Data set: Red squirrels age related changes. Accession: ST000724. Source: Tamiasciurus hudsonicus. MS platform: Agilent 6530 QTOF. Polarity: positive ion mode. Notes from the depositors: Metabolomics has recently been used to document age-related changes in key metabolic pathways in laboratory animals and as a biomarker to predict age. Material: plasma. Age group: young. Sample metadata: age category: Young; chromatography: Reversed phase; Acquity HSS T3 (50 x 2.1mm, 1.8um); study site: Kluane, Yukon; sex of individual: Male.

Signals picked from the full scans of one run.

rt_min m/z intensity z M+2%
24.28 749.615 3.6e3 - -
24.28 716.557 3.3e3 - -
24.28 214.987 2.7e3 - -
24.28 205.988 2.6e3 - -
24.28 569.378 2.6e3 - -
24.29 99.969 1.6e4 - -
24.29 794.565 1.1e4 1 47
24.29 182.969 5.2e3 - -
24.29 101.965 5.1e3 - -
24.29 872.534 4.0e3 1 -
24.29 780.038 3.4e3 - -
24.29 777.035 3.4e3 - -
24.29 850.587 3.2e3 1 59
24.29 126.986 3.1e3 - -
24.29 98.962 2.8e3 - -
24.29 863.515 2.7e3 - -
24.29 857.560 2.6e3 - -
24.29 385.755 9.0e3 2 -
24.29 182.971 5.3e3 - -
24.29 116.986 4.7e3 - -
24.29 159.982 4.5e3 - -
24.29 776.549 4.2e3 1 -
24.29 798.546 3.6e3 1 -
24.29 113.976 2.6e3 - -
24.30 401.771 3.9e3 2 -
24.30 818.562 3.3e3 1 -
24.30 402.769 3.1e3 2 -
24.31 372.273 1.6e4 2 -
24.31 763.049 5.3e3 2 -
24.31 404.763 4.6e3 2 -
24.31 381.258 3.8e3 2 -
24.31 849.573 2.6e3 - -
24.32 827.591 5.1e3 - -
24.32 775.052 3.8e3 - -
24.32 504.345 3.6e3 1 -
24.32 617.277 3.3e3 1 -
24.32 772.047 2.7e3 - -
24.33 824.554 3.1e3 - -
24.34 813.543 9.8e3 2 -
24.34 822.535 4.9e3 2 -
24.34 825.545 6.5e3 2 -
24.34 431.748 5.0e3 - -
24.34 432.255 4.1e3 - -
24.34 385.168 3.6e3 1 43
24.34 430.748 3.1e3 2 -
24.34 890.525 2.7e3 1 -
24.34 444.759 2.6e3 2 -
24.34 908.498 2.6e3 - -
24.35 854.568 1.3e4 1 40
24.35 772.572 8.4e3 1 -
24.35 816.555 7.2e3 2 -
24.35 835.548 3.8e3 1 51
24.35 836.032 3.7e3 1 -
24.35 781.045 3.4e3 1 -
24.35 435.771 3.3e3 2 -
24.35 835.030 3.1e3 - -
24.36 378.273 1.2e4 2 -
24.36 764.529 7.1e3 1 -
24.36 786.545 3.4e3 - -
24.36 827.046 3.3e3 - -
24.36 838.568 3.2e3 - -
24.36 407.772 2.9e3 - -
24.36 830.043 2.6e3 - -
24.37 423.766 9.7e3 2 -
24.37 817.556 5.1e3 - -
24.37 432.756 4.6e3 2 -
24.37 704.567 4.1e3 - -
24.37 769.050 3.1e3 2 -
24.38 814.549 7.8e3 2 -
24.38 591.263 7.4e3 1 13
24.38 823.533 5.0e3 2 -
24.38 872.544 2.7e3 - -
24.39 478.330 1.7e4 1 5
24.39 811.028 9.0e3 1 -
24.39 811.545 8.0e3 1 -
24.39 418.749 6.1e3 - -
24.39 363.165 3.5e3 1 -
24.39 810.021 3.4e3 - -
24.39 361.167 7.2e3 - -
24.40 790.557 5.5e3 - -
24.41 720.554 9.4e3 1 12
24.41 789.541 6.9e3 2 -
24.41 798.529 4.1e3 2 -
24.49 717.537 2.8e3 - -
24.50 787.028 8.7e3 2 -
24.50 716.522 7.3e3 - -
24.50 381.353 5.6e3 1 -
24.50 786.024 2.9e3 - -
24.51 407.748 7.1e3 2 -
24.51 591.263 6.3e3 1 14
24.51 833.586 6.1e3 1 -
24.51 420.261 3.9e3 - -
24.51 860.498 2.7e3 1 55
24.51 770.053 2.7e3 - -
24.52 792.582 1.4e4 1 -
24.52 478.330 1.3e4 1 6
24.52 804.557 1.2e4 1 -
24.52 406.748 5.0e3 2 -
24.52 754.574 3.7e3 1 50
24.52 789.541 2.9e3 2 -
24.53 143.959 1.5e4 - -
24.53 84.960 8.3e3 - -
24.53 145.954 6.5e3 - -
24.53 812.038 5.5e3 - -
24.53 743.603 5.1e3 1 -
24.53 141.959 4.8e3 - -
24.53 814.565 3.5e3 - -
24.53 842.526 3.3e3 - -
24.53 797.575 2.7e3 - -
24.53 127.957 2.6e3 - -
24.54 184.986 1.4e4 1 39
24.54 802.550 1.2e4 2 -
24.54 168.982 1.1e4 1 -
24.54 99.969 6.0e3 - -
24.54 806.056 5.6e3 - -
24.54 140.995 4.2e3 - -
24.54 432.756 3.0e3 2 -
24.54 836.543 2.7e3 - -
24.54 811.585 1.6e4 - -
24.54 772.583 8.5e3 1 18
24.54 730.575 5.7e3 1 26
24.54 827.556 4.6e3 2 -
24.54 361.169 3.3e3 - -
24.54 818.564 3.3e3 - -
24.54 431.755 2.6e3 - -
24.55 768.573 1.3e4 1 -
24.55 766.542 9.1e3 1 -
24.55 790.555 7.2e3 2 -
24.55 815.557 7.2e3 2 -
24.55 824.546 3.6e3 2 -
24.55 825.043 3.6e3 - -
24.55 799.540 3.4e3 2 -
24.55 794.051 2.6e3 1 -
24.63 803.555 1.8e4 2 -
24.63 812.545 1.0e4 2 -
24.63 805.058 4.3e3 - -
24.63 783.040 2.8e3 - -
24.64 504.346 1.2e4 1 7
24.64 337.168 7.8e3 - -
24.64 764.523 5.8e3 1 -
24.64 419.755 4.4e3 - -
24.64 339.166 3.6e3 1 -
24.64 420.757 5.5e3 2 -
24.64 385.782 3.6e3 2 -
24.64 127.958 3.6e3 - -
24.64 433.266 3.1e3 1 -
24.64 886.512 2.9e3 - -
24.65 143.959 1.7e4 - -
24.65 184.986 1.5e4 1 36
24.65 168.982 1.2e4 1 -
24.65 84.960 1.1e4 - -
24.65 777.570 6.4e3 2 -
24.65 145.955 6.2e3 - -
24.65 99.969 5.9e3 - -
24.65 141.960 5.7e3 - -
24.65 140.996 4.7e3 - -
24.65 842.571 3.7e3 - -
24.65 433.270 3.0e3 1 -
24.66 617.278 5.8e3 1 17
24.66 423.770 3.8e3 2 -
24.66 478.331 3.5e3 - -
24.66 778.561 2.7e3 - -
24.67 820.583 1.8e4 1 -
24.67 381.352 6.5e3 1 -
24.67 787.074 4.0e3 - -
24.69 385.282 6.4e3 - -
24.69 925.514 4.8e3 1 33
24.69 780.076 4.2e3 - -
24.69 783.055 3.0e3 - -
24.69 789.564 1.0e4 - -
24.69 822.576 6.0e3 1 46
24.69 781.066 3.2e3 - -
24.69 826.557 3.0e3 - -
24.70 790.572 1.1e4 1 -
24.70 718.576 5.9e3 1 18
24.70 819.056 4.9e3 - -
24.70 909.548 2.8e3 1 30
24.70 828.562 2.6e3 2 -
24.71 856.586 1.8e4 1 28
24.71 591.265 6.7e3 1 16
24.72 724.529 6.2e3 1 25
24.72 800.585 3.9e3 - -
24.72 782.057 2.8e3 - -
24.73 816.588 7.8e3 1 -
24.73 778.552 2.9e3 2 -
24.74 417.771 5.7e3 2 -
24.74 742.573 1.8e4 - -
24.74 814.577 3.9e3 - -
24.74 764.552 3.6e3 1 -
24.76 424.777 9.1e3 2 -
24.76 99.969 6.9e3 - -
24.76 186.981 6.3e3 - -
24.76 386.762 5.7e3 2 -
24.77 605.279 5.0e3 1 -
24.77 427.268 3.3e3 2 -
24.78 792.056 8.8e3 - -
24.78 337.166 6.2e3 1 40
24.79 492.346 8.1e3 1 -
24.79 414.756 3.8e3 2 -
24.79 413.758 3.8e3 2 -
